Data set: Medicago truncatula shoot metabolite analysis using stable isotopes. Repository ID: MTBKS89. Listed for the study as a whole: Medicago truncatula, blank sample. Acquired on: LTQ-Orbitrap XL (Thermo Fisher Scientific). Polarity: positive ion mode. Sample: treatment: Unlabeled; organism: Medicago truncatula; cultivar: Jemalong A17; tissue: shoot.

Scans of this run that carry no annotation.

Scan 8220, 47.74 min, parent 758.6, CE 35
strong (>30%): 599.5 600.5
medium (5-30%): 601.5 598.9
weak (<5%): 711.6 739.3 478.5 496.5 712.4 615.8

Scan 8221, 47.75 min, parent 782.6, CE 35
strong (>30%): 722.5
medium (5-30%): 723.5 721.7 502.3 598.5 520.6 599.6
weak (<5%): 597.7 719.7 763.5

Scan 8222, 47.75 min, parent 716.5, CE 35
strong (>30%): 575.5 653.5

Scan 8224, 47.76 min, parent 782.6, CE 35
strong (>30%): 724.5 503.4 765.9 502.4 600.4 723.8 454.4 643.1 714.4
medium (5-30%): 520.5

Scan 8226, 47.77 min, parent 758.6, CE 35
strong (>30%): 599.5 600.5
medium (5-30%): 711.7 601.6
weak (<5%): 739.6 710.9 713.6 479.4 694.8

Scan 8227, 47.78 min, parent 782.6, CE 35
strong (>30%): 722.5 723.5
medium (5-30%): 721.7 520.5 502.6 598.7 599.6 501.7 763.6 597.8

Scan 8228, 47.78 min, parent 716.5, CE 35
strong (>30%): 575.5 653.5

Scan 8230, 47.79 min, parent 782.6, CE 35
strong (>30%): 723.4 502.6 724.5 521.4 503.5 671.6 765.7 520.3 600.5 685.5

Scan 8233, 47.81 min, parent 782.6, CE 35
strong (>30%): 722.4 723.5
medium (5-30%): 598.5 520.3 502.4
weak (<5%): 597.7 721.2 701.5 599.5 695.4

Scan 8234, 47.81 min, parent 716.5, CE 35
strong (>30%): 575.5 653.4
weak (<5%): 635.5

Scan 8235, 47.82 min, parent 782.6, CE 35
strong (>30%): 723.5 503.5 724.6 520.4 521.5 765.6
medium (5-30%): 471.3 611.2 553.6 585.9

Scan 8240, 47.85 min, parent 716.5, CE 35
strong (>30%): 575.5 653.5

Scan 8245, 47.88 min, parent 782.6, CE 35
strong (>30%): 722.3 723.6
medium (5-30%): 598.6 502.4 723.0 599.7
weak (<5%): 520.5 765.4 576.1 526.4

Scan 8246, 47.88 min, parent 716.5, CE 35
strong (>30%): 575.5 653.5

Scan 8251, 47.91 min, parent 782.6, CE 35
strong (>30%): 722.4
medium (5-30%): 723.6 502.5 520.3 598.5
weak (<5%): 599.5 597.5 503.6 669.7 670.6

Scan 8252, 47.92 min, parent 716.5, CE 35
strong (>30%): 575.5 653.5
weak (<5%): 635.5

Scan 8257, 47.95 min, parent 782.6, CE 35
strong (>30%): 722.5
medium (5-30%): 723.4 721.7 598.7 502.5 520.4
weak (<5%): 599.6 697.2 597.7

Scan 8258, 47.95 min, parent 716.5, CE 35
strong (>30%): 575.5 653.5

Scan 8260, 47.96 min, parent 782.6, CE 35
strong (>30%): 724.5 723.7 503.5 521.4 765.5
medium (5-30%): 502.4 600.7 639.6 685.5 611.4

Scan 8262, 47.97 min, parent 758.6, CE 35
strong (>30%): 599.5 600.5
medium (5-30%): 601.6
weak (<5%): 476.4 711.2 475.4 740.4 645.7 679.4 712.2

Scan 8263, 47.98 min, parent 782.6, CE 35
strong (>30%): 722.4 723.4
medium (5-30%): 721.6 599.5 598.6 520.4 502.3
weak (<5%): 525.5 584.9 597.5

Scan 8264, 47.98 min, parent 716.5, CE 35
strong (>30%): 575.5 653.6
medium (5-30%): 652.9
weak (<5%): 635.5

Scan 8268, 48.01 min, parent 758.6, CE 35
strong (>30%): 599.5 600.5
medium (5-30%): 601.5 711.3
weak (<5%): 602.5 475.5 502.5 533.6 739.4 496.4

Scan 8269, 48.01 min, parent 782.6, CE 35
strong (>30%): 722.5 723.6
medium (5-30%): 598.5 502.3 520.3 721.5 599.4
weak (<5%): 597.4 525.4

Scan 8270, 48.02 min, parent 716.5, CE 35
strong (>30%): 575.5 653.5
weak (<5%): 652.9

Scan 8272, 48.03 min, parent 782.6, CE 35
strong (>30%): 503.6 521.5 723.7 722.9 724.5 502.6 600.6 765.5
medium (5-30%): 737.8 665.5

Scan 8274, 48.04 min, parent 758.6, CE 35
strong (>30%): 599.5 600.6
medium (5-30%): 601.7
weak (<5%): 711.4 712.4 740.6

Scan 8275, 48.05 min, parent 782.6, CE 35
strong (>30%): 722.4
medium (5-30%): 723.5 721.5 502.4 598.6 597.8 520.6
weak (<5%): 599.6 763.8 584.6

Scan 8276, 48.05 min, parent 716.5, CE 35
strong (>30%): 575.5 653.4
weak (<5%): 635.6

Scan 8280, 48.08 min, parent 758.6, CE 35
strong (>30%): 599.5 600.5
medium (5-30%): 601.6 496.6
weak (<5%): 711.2 615.6 475.3 713.1 712.4 476.5

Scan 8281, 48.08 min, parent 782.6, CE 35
strong (>30%): 722.5
medium (5-30%): 723.5 721.8 598.5 520.4 502.5 599.6
weak (<5%): 764.6 719.3 585.9

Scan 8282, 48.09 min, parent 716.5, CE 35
strong (>30%): 575.5 653.4

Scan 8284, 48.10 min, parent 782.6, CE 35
strong (>30%): 724.6 723.5 502.4 521.6 600.5 695.4 503.4 425.2 586.8 737.0

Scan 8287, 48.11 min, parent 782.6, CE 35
strong (>30%): 722.6 721.9
medium (5-30%): 723.5 598.5 502.4 599.5 520.4
weak (<5%): 576.4 501.7 597.6

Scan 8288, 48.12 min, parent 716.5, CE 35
strong (>30%): 575.5 653.4
weak (<5%): 635.7

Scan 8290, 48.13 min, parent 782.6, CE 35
strong (>30%): 724.6 503.5 723.2 520.5
medium (5-30%): 502.5 694.5 521.5 698.2 723.9 765.4

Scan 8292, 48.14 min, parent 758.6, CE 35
strong (>30%): 599.5 600.5
medium (5-30%): 601.5
weak (<5%): 711.3 475.3 712.3 713.3 739.5 695.5 693.2

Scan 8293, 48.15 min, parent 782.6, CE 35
strong (>30%): 722.4 723.4
medium (5-30%): 502.5 598.6 520.3 721.4 599.6
weak (<5%): 576.5 597.5 764.5

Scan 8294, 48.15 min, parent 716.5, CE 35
strong (>30%): 575.5 653.5

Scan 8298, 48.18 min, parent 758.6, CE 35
strong (>30%): 599.5 600.6
medium (5-30%): 601.6
weak (<5%): 711.2 712.3 496.4 740.7

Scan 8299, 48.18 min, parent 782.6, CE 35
strong (>30%): 722.4 723.4
medium (5-30%): 721.4 598.6 502.6 520.3 599.6 597.7
weak (<5%): 764.5 576.6

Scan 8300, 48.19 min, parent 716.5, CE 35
strong (>30%): 575.5 653.4
weak (<5%): 635.6

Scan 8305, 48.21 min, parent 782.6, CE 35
strong (>30%): 722.5
medium (5-30%): 723.5 721.8 520.5 598.5 502.5 764.4
weak (<5%): 585.6 599.5 641.5

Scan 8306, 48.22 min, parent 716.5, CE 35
strong (>30%): 575.5 653.4
medium (5-30%): 490.5

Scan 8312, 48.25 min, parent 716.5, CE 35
strong (>30%): 575.5 653.5
medium (5-30%): 490.5
weak (<5%): 635.6 489.6

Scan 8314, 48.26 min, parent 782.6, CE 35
strong (>30%): 723.6 503.5 521.4 724.7 586.8 502.5 600.8 671.7 765.6 695.4

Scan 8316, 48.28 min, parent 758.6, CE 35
strong (>30%): 599.5 600.5
medium (5-30%): 601.5 712.7 711.2
weak (<5%): 659.4 739.7 597.7

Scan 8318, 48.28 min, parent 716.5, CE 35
strong (>30%): 575.5 653.5
medium (5-30%): 490.5 652.9
weak (<5%): 489.5 635.6 336.3 491.6 573.6

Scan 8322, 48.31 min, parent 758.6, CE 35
strong (>30%): 599.5 600.5
medium (5-30%): 601.5
weak (<5%): 711.2 712.3 476.4

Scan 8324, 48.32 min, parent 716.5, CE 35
strong (>30%): 575.5 653.4
medium (5-30%): 490.4 489.5
weak (<5%): 336.3 491.5 635.7 335.3

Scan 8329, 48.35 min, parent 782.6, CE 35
strong (>30%): 722.5 723.5
medium (5-30%): 502.4 721.8 598.6
weak (<5%): 520.3 764.6 599.6 597.4 718.2

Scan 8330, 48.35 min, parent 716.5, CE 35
strong (>30%): 575.6 653.4
medium (5-30%): 490.5 489.5
weak (<5%): 336.5 697.8 508.6 335.3 491.5 635.7

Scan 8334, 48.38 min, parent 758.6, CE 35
strong (>30%): 599.5 600.6
medium (5-30%): 601.4
weak (<5%): 713.4 711.0 740.5 502.4

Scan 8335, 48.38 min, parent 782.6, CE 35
strong (>30%): 722.4
medium (5-30%): 723.6 502.4 598.6 520.5
weak (<5%): 597.5 763.6 764.6 718.2 584.7

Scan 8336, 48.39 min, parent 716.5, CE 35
strong (>30%): 575.5 653.5
medium (5-30%): 490.5 489.4
weak (<5%): 336.4 491.5 635.6 335.4 573.6

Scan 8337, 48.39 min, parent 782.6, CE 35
strong (>30%): 724.4 723.5 503.4 765.5 502.4 722.9 520.4 586.5
medium (5-30%): 600.7 443.3

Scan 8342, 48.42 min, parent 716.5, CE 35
strong (>30%): 575.5 653.5
medium (5-30%): 490.5
weak (<5%): 489.5 635.6 336.5 491.4 335.4

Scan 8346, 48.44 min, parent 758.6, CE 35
strong (>30%): 599.5 600.5
medium (5-30%): 601.5
weak (<5%): 711.3 713.5 425.3 496.4 475.3

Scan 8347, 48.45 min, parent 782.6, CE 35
strong (>30%): 722.5 723.5
medium (5-30%): 721.8 502.5 598.6 520.5 599.6
weak (<5%): 585.6 763.6 501.6

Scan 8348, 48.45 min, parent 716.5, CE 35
strong (>30%): 575.5 653.4
medium (5-30%): 490.5
weak (<5%): 489.5 336.4 635.6 335.4 491.6 472.5 508.6

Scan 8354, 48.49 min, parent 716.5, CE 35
strong (>30%): 575.6 653.4
medium (5-30%): 490.5 489.5
weak (<5%): 635.5 335.5 491.5 573.6 336.4

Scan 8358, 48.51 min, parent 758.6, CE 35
strong (>30%): 599.5 600.5
medium (5-30%): 601.5 711.3
weak (<5%): 489.4 712.4

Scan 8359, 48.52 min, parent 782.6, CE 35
strong (>30%): 722.4
medium (5-30%): 723.5 502.6 598.6 721.4 599.6 597.5
weak (<5%): 763.9 520.6 697.0

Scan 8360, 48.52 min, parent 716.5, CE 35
strong (>30%): 575.5 653.5
medium (5-30%): 490.4 652.8
weak (<5%): 336.4 635.5 489.5 491.5 335.4 573.5

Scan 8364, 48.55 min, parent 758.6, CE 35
strong (>30%): 599.5 600.5
medium (5-30%): 601.5 711.4
weak (<5%): 739.6 712.5 496.4 425.4 693.5 713.3

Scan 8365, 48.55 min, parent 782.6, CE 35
strong (>30%): 722.5 723.5
medium (5-30%): 502.4 721.8 598.7 520.4 599.6
weak (<5%): 525.5 597.9 707.8

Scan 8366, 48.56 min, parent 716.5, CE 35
strong (>30%): 575.5 653.5
medium (5-30%): 490.5 652.9 489.5
weak (<5%): 635.5 336.3 508.4 335.3 491.6

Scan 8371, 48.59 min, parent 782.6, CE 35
strong (>30%): 722.4
medium (5-30%): 723.5 598.6 721.6 502.5 520.4 599.7
weak (<5%): 597.8 764.6

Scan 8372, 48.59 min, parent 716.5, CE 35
strong (>30%): 575.5 653.4
medium (5-30%): 490.5 489.5 336.4
weak (<5%): 508.3 335.3 635.6 229.3 472.5

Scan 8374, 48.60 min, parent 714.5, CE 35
strong (>30%): 489.4 335.3
medium (5-30%): 229.3 471.5 507.3 397.5 379.4
weak (<5%): 227.3 261.3 433.5

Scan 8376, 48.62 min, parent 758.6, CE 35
strong (>30%): 599.5 600.5
medium (5-30%): 601.6
weak (<5%): 710.8 712.5 711.6

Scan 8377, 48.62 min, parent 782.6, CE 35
strong (>30%): 722.3 723.5
medium (5-30%): 502.5 598.4 520.4 764.3 599.7
weak (<5%): 584.8 718.8 511.9

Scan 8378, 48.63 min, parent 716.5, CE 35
strong (>30%): 575.5 653.5
medium (5-30%): 490.5
weak (<5%): 635.7 335.4 489.5 508.4 336.4 491.6 472.5

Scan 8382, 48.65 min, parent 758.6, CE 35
strong (>30%): 599.5 600.5
medium (5-30%): 601.6 711.2
weak (<5%): 695.3 502.5 713.0 713.6

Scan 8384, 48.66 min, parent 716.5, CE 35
strong (>30%): 575.5 653.5
medium (5-30%): 490.4 652.9
weak (<5%): 635.6 489.6 336.4 573.4 335.3

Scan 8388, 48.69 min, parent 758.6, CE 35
strong (>30%): 599.5 600.5
medium (5-30%): 601.6
weak (<5%): 711.3 713.3 695.4 712.4

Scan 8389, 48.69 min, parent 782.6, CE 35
strong (>30%): 722.4
medium (5-30%): 723.5 502.5 598.3 599.5 520.5
weak (<5%): 539.6 764.6 684.5 577.3

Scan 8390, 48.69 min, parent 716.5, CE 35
strong (>30%): 575.5 653.5
weak (<5%): 490.5 635.7 489.8 336.4

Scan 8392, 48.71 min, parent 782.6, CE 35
strong (>30%): 723.4 520.4 724.5 503.4
medium (5-30%): 502.5 621.9 600.3 611.5 598.9 764.9

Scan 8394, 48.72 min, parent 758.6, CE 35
strong (>30%): 599.5 600.5
medium (5-30%): 601.6
weak (<5%): 712.4 519.5 711.3 713.4

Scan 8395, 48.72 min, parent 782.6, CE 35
strong (>30%): 722.5 723.5
medium (5-30%): 721.4 502.5 598.6 520.4
weak (<5%): 599.6 597.5 701.5 719.5

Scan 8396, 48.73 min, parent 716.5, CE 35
strong (>30%): 575.5 653.5
weak (<5%): 635.7 490.6

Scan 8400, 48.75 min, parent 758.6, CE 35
strong (>30%): 599.5 600.6
medium (5-30%): 601.5 711.3
weak (<5%): 519.4 712.3 615.7 713.3

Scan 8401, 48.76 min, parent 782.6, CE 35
strong (>30%): 722.5 723.5
medium (5-30%): 721.4 502.6 599.2 598.2 520.6 683.4
weak (<5%): 557.4 719.4

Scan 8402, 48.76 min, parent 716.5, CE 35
strong (>30%): 575.5 653.6
weak (<5%): 635.8

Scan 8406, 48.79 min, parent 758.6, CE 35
strong (>30%): 599.5 600.5
medium (5-30%): 601.5
weak (<5%): 711.3 712.9 519.6 496.6

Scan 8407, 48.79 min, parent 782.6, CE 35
strong (>30%): 722.4 723.4
medium (5-30%): 598.5 502.6 599.6 520.4 557.6
weak (<5%): 764.6 585.0 701.0

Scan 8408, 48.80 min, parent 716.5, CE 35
strong (>30%): 575.5 653.5
medium (5-30%): 652.8
weak (<5%): 635.6

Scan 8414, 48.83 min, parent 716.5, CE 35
strong (>30%): 575.5 653.4
weak (<5%): 635.5

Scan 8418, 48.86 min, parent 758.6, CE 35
strong (>30%): 599.5 600.5
medium (5-30%): 601.5 711.2
weak (<5%): 712.2 519.4 713.2 695.5 739.6 615.6

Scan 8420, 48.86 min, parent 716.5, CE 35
strong (>30%): 575.5 653.5
weak (<5%): 635.5

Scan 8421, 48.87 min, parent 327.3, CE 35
strong (>30%): 309.3
medium (5-30%): 249.2 213.2 227.2
weak (<5%): 129.1 291.3 281.3 143.1 155.2 111.1

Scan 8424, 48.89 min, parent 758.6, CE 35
strong (>30%): 599.5 600.5
medium (5-30%): 601.5
weak (<5%): 711.2 519.3 713.4 602.7 712.5 740.4

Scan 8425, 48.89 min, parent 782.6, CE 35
strong (>30%): 722.4 723.5
medium (5-30%): 721.6 598.5 502.5 520.3 557.3 599.6
weak (<5%): 539.5 718.3

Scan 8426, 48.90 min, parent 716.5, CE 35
strong (>30%): 575.5 653.4
weak (<5%): 635.6 698.5

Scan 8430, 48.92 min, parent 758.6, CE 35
strong (>30%): 599.5 600.5
medium (5-30%): 601.4 519.3 711.3
weak (<5%): 712.3 481.3 695.3 713.1 476.3

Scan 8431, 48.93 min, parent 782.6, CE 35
strong (>30%): 722.5
medium (5-30%): 721.7 723.5 557.5 599.6 598.5 520.5 502.5
weak (<5%): 763.8 683.8

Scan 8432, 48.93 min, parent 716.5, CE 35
strong (>30%): 575.5 653.5
weak (<5%): 635.6 573.5

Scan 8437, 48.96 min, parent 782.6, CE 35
strong (>30%): 722.4
medium (5-30%): 723.6 598.6 502.6 520.5 557.7
weak (<5%): 557.1 599.5 763.8 683.7

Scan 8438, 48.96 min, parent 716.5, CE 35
strong (>30%): 575.5 653.5
weak (<5%): 635.7
